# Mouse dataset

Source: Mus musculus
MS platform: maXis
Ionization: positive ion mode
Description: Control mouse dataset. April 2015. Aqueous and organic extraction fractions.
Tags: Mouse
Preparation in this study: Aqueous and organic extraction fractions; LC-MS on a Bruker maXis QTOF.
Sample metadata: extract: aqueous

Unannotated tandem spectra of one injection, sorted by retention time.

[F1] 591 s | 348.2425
95.082=56 98.976=58 102.992=53 107.080=49 109.104=49 111.114=49 112.027=154 131.001=431 137.133=57 149.008=105 151.008=48 158.905=48 165.022=58 177.156=47 193.117=93 194.111=51 194.891=50 196.012=54 219.205=51 223.047=321 223.104=61 230.133=55 231.147=52 237.218=110 259.116=49 285.852=55 293.177=620 294.181=292 303.298=60 307.102=47 311.187=999 312.190=92 316.187=54 329.197=152 330.197=123 348.245=49

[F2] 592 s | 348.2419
94.013=48 98.980=59 103.028=49 112.027=227 112.987=67 121.099=130 131.001=364 135.124=97 136.058=48 136.116=51 149.013=109 150.016=82 179.050=52 184.168=49 193.120=55 206.952=51 209.113=48 214.991=48 220.965=51 223.050=97 223.880=49 223.923=61 230.133=168 245.061=49 261.060=59 273.138=48 293.098=48 293.178=616 293.241=50 294.182=110 295.172=52 311.190=999 312.189=174 315.161=49 329.200=246 330.190=68

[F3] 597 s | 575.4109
105.108=102 148.970=104 160.117=138 172.010=99 173.082=101 184.070=153 205.021=110 237.213=93 237.987=90 314.861=99 315.170=107 322.332=99 325.139=98 326.070=109 331.896=113 342.416=101 343.935=112 344.988=96 353.930=113 379.189=101 388.189=98 395.176=104 404.969=112 406.143=101 407.882=102 414.006=98 418.029=98 429.071=112 430.808=99 439.018=98 454.078=94 469.543=94 477.524=101 483.444=105 511.221=107 575.413=999

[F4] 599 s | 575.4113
98.095=76 109.099=82 157.017=76 170.903=60 238.094=63 248.908=74 257.103=68 268.909=82 284.172=62 294.978=60 295.946=67 311.315=68 315.152=63 343.133=61 367.211=61 379.094=68 383.708=63 387.667=64 392.408=64 417.406=62 423.212=72 428.803=68 429.162=60 433.013=62 436.012=64 439.189=62 442.997=72 445.354=79 450.037=65 464.030=77 472.129=63 486.574=63 488.846=62 541.181=75 559.162=70 575.406=999

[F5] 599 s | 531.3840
98.978=85 159.031=74 188.067=116 193.997=97 194.988=74 200.093=75 204.939=91 231.901=90 266.961=77 269.027=80 274.094=88 282.972=78 293.214=85 302.841=81 311.189=110 313.214=101 323.090=80 329.189=103 349.092=77 369.255=81 374.778=95 399.958=80 401.045=80 410.212=87 413.941=80 434.435=98 447.255=90 449.033=91 458.222=101 460.846=78 463.936=80 470.116=91 473.025=88 489.295=80 529.338=97 531.384=999

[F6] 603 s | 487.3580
135.004=110 138.942=74 181.024=76 197.981=76 231.087=64 261.069=74 274.928=65 281.144=64 286.950=74 288.097=78 291.193=84 306.115=83 311.206=67 312.130=67 316.938=67 331.051=65 337.198=111 342.940=70 346.005=68 351.917=72 353.823=65 362.964=95 367.206=98 369.159=69 399.179=81 413.103=81 416.131=65 416.228=82 425.393=77 438.022=69 440.871=70 445.190=65 471.256=76 484.137=68 485.319=75 487.358=999

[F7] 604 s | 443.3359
96.085=86 125.087=89 131.083=69 180.018=75 180.954=82 208.901=85 216.989=70 221.043=86 226.098=85 230.050=69 233.095=92 251.082=71 282.189=79 298.351=82 306.896=94 309.171=70 316.047=71 317.193=135 332.059=78 333.141=83 335.240=70 337.209=69 338.211=130 339.219=77 341.066=87 341.193=132 343.710=77 364.953=69 366.742=77 370.675=77 377.269=133 387.056=78 399.194=70 403.164=81 422.173=73 443.331=999

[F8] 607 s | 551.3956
95.084=167 109.096=84 112.027=271 123.116=111 131.000=999 134.992=77 135.116=77 149.010=223 177.106=59 184.070=68 193.161=67 197.119=665 198.119=110 206.123=427 208.111=88 223.046=217 243.142=484 263.235=173 264.228=59 319.193=685 320.195=298 321.196=72 337.204=534 337.269=62 338.205=199 355.218=72 356.227=75 374.172=61 374.256=799 374.758=535 375.263=182 376.255=66 376.760=66 393.230=174 427.192=66 456.212=72

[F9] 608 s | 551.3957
95.082=70 112.025=152 123.113=65 131.000=525 132.001=56 137.129=59 149.011=70 155.011=75 167.022=50 175.146=76 184.072=169 197.117=390 198.121=57 206.124=226 215.131=63 223.048=124 241.110=71 243.142=432 263.235=107 264.243=114 303.111=50 319.193=490 320.196=98 329.171=54 331.972=50 337.203=529 337.280=52 338.206=111 341.201=58 355.212=103 369.336=54 374.256=999 374.757=321 375.260=174 393.228=87 394.238=53

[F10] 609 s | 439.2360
98.973=31 107.001=20 107.084=20 111.978=19 112.988=19 137.016=19 139.009=20 145.032=18 155.026=19 175.078=19 175.144=19 178.162=19 215.143=22 222.082=19 243.229=21 244.099=20 246.043=19 263.237=19 289.257=19 319.149=28 319.194=802 320.198=155 321.206=56 326.965=24 337.204=999 337.832=20 338.210=207 339.206=38 351.234=23 355.215=67 356.217=25 367.219=22 368.211=25 375.215=48 393.239=93 435.198=20

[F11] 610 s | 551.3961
95.084=28 109.100=24 112.027=50 123.115=28 131.001=281 137.129=28 149.011=110 149.134=33 163.147=35 165.159=19 184.073=43 197.118=473 198.122=26 206.123=164 223.048=35 243.143=165 244.143=19 245.226=42 263.235=88 264.239=38 319.195=424 320.196=111 321.204=20 337.204=511 337.272=90 338.208=88 339.207=20 355.218=43 356.217=26 374.258=999 374.758=455 375.261=125 375.762=34 376.259=39 393.230=109 394.231=25

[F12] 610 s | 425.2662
67.927=63 109.099=74 110.106=65 113.006=83 159.981=66 161.031=74 162.035=65 163.021=66 176.083=80 190.038=116 205.184=64 223.106=77 226.107=64 232.013=68 245.114=70 247.109=97 248.133=72 267.265=84 268.091=72 283.116=66 285.132=69 303.223=181 305.212=107 320.210=74 335.167=66 337.208=133 338.162=64 339.231=171 355.209=66 356.212=74 369.288=70 369.354=63 370.970=70 393.730=70 420.148=73 425.261=999

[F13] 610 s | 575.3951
109.099=94 113.017=93 121.098=149 131.002=845 149.013=187 161.146=104 175.100=150 175.151=137 184.078=127 189.161=94 197.117=292 206.123=99 212.114=172 220.123=94 221.120=999 223.094=189 237.122=98 243.132=136 251.103=94 263.231=327 313.207=108 319.195=328 337.208=162 337.269=148 339.218=127 367.194=316 368.201=183 374.260=151 393.238=141 398.256=491 398.763=286 399.250=171 399.756=193 400.249=138 480.504=94 515.300=114

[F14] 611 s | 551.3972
95.085=42 107.084=28 109.099=45 112.027=26 112.990=35 121.101=35 123.116=31 131.001=384 133.102=26 149.012=97 161.132=24 167.021=26 184.074=57 197.119=422 199.115=26 206.125=174 223.048=54 243.142=194 245.225=38 263.236=104 264.240=28 319.194=504 320.198=127 321.200=25 337.204=490 337.273=99 338.207=122 339.213=25 355.215=52 374.258=999 374.759=483 375.260=146 375.760=37 376.255=48 393.230=75 394.231=28

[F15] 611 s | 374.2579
91.054=23 95.084=52 98.974=23 105.070=36 107.083=25 109.100=33 112.026=22 112.990=59 119.000=29 119.084=33 121.099=33 131.001=621 133.102=47 135.116=44 147.115=27 149.011=158 161.130=38 163.147=32 167.023=54 175.148=49 197.118=222 206.123=83 223.048=78 245.225=32 263.238=61 319.194=868 320.197=138 321.199=61 323.187=33 337.205=999 337.273=42 338.208=183 339.204=28 355.217=78 356.219=23 374.256=75

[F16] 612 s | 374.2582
91.055=26 95.085=91 98.975=25 100.989=21 109.101=48 112.028=29 112.991=62 119.085=32 121.102=41 123.116=22 131.001=553 133.101=25 135.114=40 137.129=32 147.115=32 149.012=188 149.133=27 161.131=40 163.147=25 167.021=23 175.148=22 197.119=235 206.123=47 223.048=50 243.142=48 245.225=26 263.236=68 319.194=792 320.197=185 321.204=41 337.205=999 337.271=37 338.207=194 341.197=23 355.214=83 374.255=29

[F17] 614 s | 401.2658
107.080=108 117.069=105 118.969=107 121.069=117 130.999=132 133.100=146 135.075=107 135.092=113 137.093=108 141.123=117 161.093=127 167.084=105 177.022=117 187.143=113 195.110=150 209.114=112 210.122=148 217.042=112 217.118=110 221.115=125 221.148=107 223.174=119 227.170=169 229.000=113 245.227=158 263.248=141 265.091=108 269.222=155 293.229=144 323.197=134 333.166=108 337.203=113 337.276=155 369.216=113 399.302=239 401.266=999

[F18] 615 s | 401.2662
112.994=131 117.958=178 119.084=121 130.998=209 131.084=197 132.090=135 133.096=182 134.997=121 136.049=129 137.021=129 145.099=227 148.978=135 153.020=129 159.113=289 165.055=125 181.105=135 193.050=166 203.020=127 223.146=162 226.978=123 236.102=125 238.073=125 243.213=135 245.232=188 263.141=139 263.236=293 269.224=188 271.052=123 293.225=168 295.193=131 311.236=424 312.292=131 319.196=141 337.202=264 399.302=289 401.270=999

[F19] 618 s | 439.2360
97.977=32 105.069=32 106.018=33 108.989=28 110.978=28 111.083=32 112.991=29 121.099=30 125.018=27 137.017=35 137.063=41 149.014=27 151.076=30 161.132=50 175.087=29 201.063=28 207.073=44 207.110=27 229.118=28 239.149=28 318.808=28 319.194=999 320.198=210 321.199=27 328.193=28 337.204=962 338.207=253 338.264=32 339.209=64 341.210=31 355.212=46 356.220=44 357.231=28 361.237=39 375.213=33 393.235=40

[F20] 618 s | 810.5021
147.110=51 184.072=239 301.118=52 319.195=559 320.198=132 337.207=951 338.214=257 339.210=73 343.196=65 355.215=132 359.163=80 364.254=61 393.232=555 394.233=266 396.249=49 405.237=88 411.243=78 442.232=57 455.297=56 456.225=999 456.320=79 457.225=220 458.228=94 459.202=88 459.237=51 460.214=61 476.794=67 480.264=60 494.689=55 499.206=51 582.871=60 749.491=70 750.514=58 803.461=50 808.557=59 808.591=102

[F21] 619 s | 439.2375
128.980=29 131.000=34 149.010=44 163.090=29 178.022=31 179.024=34 191.205=31 200.989=29 209.113=35 243.102=30 243.747=31 261.146=29 263.248=35 266.311=30 267.170=29 273.133=32 285.176=39 286.764=29 293.176=29 318.776=30 319.193=732 320.196=188 321.198=35 323.691=30 324.205=31 327.397=31 337.205=999 337.281=33 338.209=282 339.207=55 355.216=155 359.246=29 375.071=29 386.250=31 415.123=34 437.232=31

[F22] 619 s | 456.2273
112.027=68 112.117=62 119.023=90 128.979=52 131.000=95 131.024=67 140.984=68 161.060=58 181.024=55 197.109=56 206.120=56 213.006=60 213.055=60 227.017=60 267.159=62 269.958=63 285.178=64 287.145=65 293.180=87 302.695=89 310.137=60 319.193=868 320.195=225 334.156=54 335.168=112 337.204=999 338.210=297 339.208=62 339.946=62 355.216=286 359.235=55 375.280=53 375.677=63 380.124=58 394.230=54 454.401=91

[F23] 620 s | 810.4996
109.043=70 125.034=72 146.979=105 171.111=68 182.008=69 184.073=345 230.153=70 313.105=114 319.196=666 320.199=119 337.205=752 338.210=147 344.202=74 347.896=67 355.213=103 356.218=71 393.233=667 393.295=67 394.230=191 404.168=72 408.175=72 437.185=69 456.227=999 457.229=173 458.221=104 511.469=82 523.207=68 523.252=89 540.718=68 557.168=74 586.275=77 595.360=68 603.547=90 625.500=119 626.517=79 749.508=121

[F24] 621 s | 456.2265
105.073=53 107.084=55 118.950=51 158.054=54 172.026=63 186.991=60 188.012=55 194.000=74 221.119=53 233.045=60 245.029=52 262.122=52 263.231=51 267.172=55 276.107=60 285.168=51 303.142=59 306.115=61 319.193=678 320.198=224 320.673=66 321.196=69 323.086=61 328.244=53 330.965=55 332.948=60 335.166=51 336.173=95 337.123=60 337.206=999 338.208=215 355.216=69 377.140=75 395.159=53 413.268=57 456.230=59

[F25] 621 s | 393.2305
124.125=142 124.971=145 128.988=119 131.001=119 137.107=145 137.130=126 143.991=113 149.008=165 149.985=124 153.020=113 185.133=126 197.118=188 199.910=134 208.085=132 248.961=122 262.070=117 263.241=190 267.164=754 268.160=255 279.142=115 285.175=999 286.181=304 301.204=115 303.184=867 304.185=222 307.109=136 317.171=176 319.193=528 320.197=209 321.187=124 337.201=528 338.206=136 355.953=113 372.271=117 374.260=321 374.751=121

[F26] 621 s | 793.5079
136.074=102 146.990=107 160.117=109 164.997=107 170.131=104 184.068=198 319.190=380 320.196=294 335.196=149 337.203=999 338.214=185 355.220=168 365.984=109 373.024=109 375.219=155 377.261=129 393.233=564 395.233=163 397.222=116 408.135=101 409.145=118 423.225=104 424.716=106 439.232=249 440.233=129 493.800=104 521.192=111 556.267=106 559.251=104 563.169=104 592.387=119 617.156=111 617.255=102 653.922=118 659.391=114 721.411=102

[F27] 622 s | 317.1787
79.920=65 95.086=65 97.104=57 97.965=88 105.000=58 109.035=53 110.973=125 119.016=80 123.121=68 131.000=76 132.094=73 135.050=94 140.019=91 143.083=58 145.035=55 149.128=55 155.060=73 168.051=62 168.086=67 186.017=55 195.069=56 205.121=54 219.099=53 227.091=96 237.137=59 241.114=54 245.107=55 248.103=59 265.127=61 266.902=62 267.078=62 267.146=55 272.140=57 278.108=57 289.172=107 317.177=999

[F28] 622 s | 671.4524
147.954=31 173.077=31 196.054=31 201.158=32 207.161=33 233.097=32 234.101=31 258.164=34 302.199=31 304.981=32 307.806=31 317.178=999 318.182=214 318.708=32 319.193=295 320.199=42 321.200=66 335.188=541 336.196=63 337.205=393 338.209=109 339.212=34 341.180=54 343.189=30 355.215=61 356.210=38 363.226=39 365.219=32 390.089=31 392.236=31 393.230=113 394.233=117 395.220=40 622.840=31 669.240=36 671.446=64

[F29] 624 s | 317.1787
95.084=53 97.966=48 110.975=126 112.991=60 135.048=66 135.075=57 135.112=49 137.067=48 142.997=90 145.103=46 147.051=56 149.009=46 153.023=83 159.094=106 171.036=57 173.128=81 177.003=47 183.081=49 185.054=50 190.045=46 195.107=48 209.082=71 223.079=72 228.104=63 230.950=46 241.124=50 245.100=73 261.121=67 264.182=46 266.113=68 267.128=68 269.187=48 279.126=104 280.123=47 291.125=58 317.178=999

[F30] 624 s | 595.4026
110.973=13 131.021=12 157.099=13 184.073=14 185.076=12 205.857=14 239.103=12 252.921=12 254.081=12 289.690=14 289.792=12 298.128=13 298.988=13 299.074=14 301.200=35 302.199=29 315.172=17 317.179=999 317.992=15 318.183=196 319.182=30 321.170=12 331.378=12 333.157=13 335.188=468 336.192=98 337.198=32 338.196=22 341.175=16 351.066=13 352.268=12 353.207=27 369.205=12 461.226=15 494.915=13 552.083=13

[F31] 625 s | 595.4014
105.108=20 110.978=20 184.075=25 221.131=22 227.002=18 241.114=19 277.120=21 301.204=51 303.208=17 316.164=20 317.002=18 317.071=20 317.178=999 317.800=17 318.182=207 319.188=49 321.181=25 323.205=17 328.139=20 335.188=615 335.295=17 336.190=125 337.188=54 341.176=24 342.174=19 345.366=17 357.081=17 357.227=19 364.706=23 367.187=17 372.048=16 389.076=17 393.248=17 405.229=21 478.321=17 538.374=19

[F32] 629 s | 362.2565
85.981=110 95.084=95 98.978=98 110.974=165 119.012=94 121.104=100 131.001=643 131.087=98 149.005=255 171.032=115 175.146=225 179.078=100 181.024=140 188.112=116 189.064=100 197.098=106 197.121=534 223.051=272 239.094=109 279.977=116 295.196=152 297.136=243 305.138=98 313.206=276 314.207=109 317.177=999 318.175=391 319.195=249 320.202=130 321.173=98 321.205=174 331.210=429 335.188=557 336.186=178 337.207=397 350.190=106

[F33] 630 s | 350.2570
63.963=105 82.064=97 109.101=255 112.027=428 112.993=121 131.000=999 134.990=114 149.015=149 167.079=126 174.155=147 174.988=100 180.994=105 185.009=98 194.860=114 213.858=102 223.049=234 224.047=119 231.143=297 250.143=121 254.858=98 285.180=105 286.151=98 295.194=497 296.196=153 299.192=123 305.176=221 308.915=100 309.247=98 313.206=890 314.210=306 315.225=153 319.186=149 323.187=158 331.212=755 332.218=174 337.209=163

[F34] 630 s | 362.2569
95.029=105 98.972=179 105.067=160 109.099=155 131.000=547 140.993=93 144.994=100 149.010=206 182.903=94 185.058=123 189.144=91 197.084=115 197.115=212 206.129=102 223.049=247 229.086=96 231.049=96 231.141=199 237.119=93 240.030=102 241.058=90 263.235=181 274.143=91 295.197=354 296.195=157 307.112=94 313.206=459 317.179=999 318.183=139 319.192=390 331.211=254 335.191=346 336.191=148 337.204=398 338.129=94 338.205=183

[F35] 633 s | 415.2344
112.010=76 126.030=92 137.016=103 141.005=76 147.048=82 149.011=84 159.963=105 177.056=78 178.018=100 209.077=82 210.122=73 214.959=95 225.078=73 227.092=76 229.133=88 230.975=97 242.122=74 252.171=76 253.104=78 267.970=77 295.195=465 296.194=96 313.206=999 314.209=314 319.021=88 320.202=78 331.216=607 332.217=199 343.094=89 345.204=84 363.246=119 368.257=81 369.186=91 371.265=127 393.259=100 413.322=373

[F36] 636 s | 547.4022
177.162=12 178.178=12 179.032=13 212.121=16 259.105=15 264.172=15 292.202=13 293.179=795 294.180=110 295.181=32 297.070=14 297.167=12 302.181=12 311.109=21 311.141=18 311.189=999 311.283=14 312.085=13 312.191=192 313.189=55 314.191=16 319.183=16 329.113=15 329.200=307 329.248=18 330.201=79 331.223=20 333.180=14 337.199=37 377.275=12 393.110=13 402.118=13 427.045=14 545.377=34 545.408=30 547.406=14

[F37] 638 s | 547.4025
98.974=13 99.963=14 109.037=14 155.011=14 200.062=14 219.212=14 237.217=13 247.055=14 271.894=13 277.208=13 293.178=685 293.323=14 294.181=120 295.214=20 305.242=12 311.189=999 312.192=209 313.197=35 317.317=13 319.196=12 326.673=13 329.201=331 330.202=51 331.209=27 333.180=14 337.199=22 341.294=13 345.214=16 349.185=12 355.221=12 377.283=13 418.200=15 443.261=13 462.287=12 492.346=13 545.399=42

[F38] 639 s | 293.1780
97.063=100 99.079=118 109.096=96 110.972=126 115.956=98 121.101=112 125.098=130 139.005=126 140.014=216 143.014=128 146.072=120 147.118=106 149.129=100 163.150=128 167.102=110 172.943=102 181.047=106 184.990=124 185.061=126 186.058=200 187.065=106 193.105=104 196.910=130 199.059=106 204.096=102 216.025=98 216.986=110 222.067=104 227.110=96 229.136=90 241.121=146 247.083=102 255.122=102 273.155=92 287.155=94 293.180=999

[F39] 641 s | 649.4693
163.016=64 239.238=68 293.177=77 311.188=287 317.183=103 319.191=490 320.196=138 321.210=590 322.216=217 323.197=90 329.197=114 335.189=71 337.206=262 338.203=170 339.221=999 340.227=227 341.217=87 355.210=89 357.233=193 357.720=65 358.230=137 364.216=68 375.038=64 376.266=79 379.266=81 387.240=64 393.229=155 395.242=199 441.695=66 454.718=69 461.154=78 477.228=65 542.867=71 611.374=228 647.459=154 649.470=93

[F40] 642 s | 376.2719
91.051=129 100.856=135 103.022=240 112.028=585 112.991=256 113.028=135 121.097=133 131.002=732 135.114=162 149.011=558 159.051=137 189.163=140 191.022=131 191.188=140 197.120=162 198.124=148 207.128=156 223.048=800 229.154=168 237.113=166 244.150=265 273.124=189 293.177=769 311.185=995 312.194=295 319.192=283 321.209=250 322.217=228 323.222=230 329.200=490 337.207=339 339.220=999 340.224=375 358.245=152 361.203=131 376.275=236
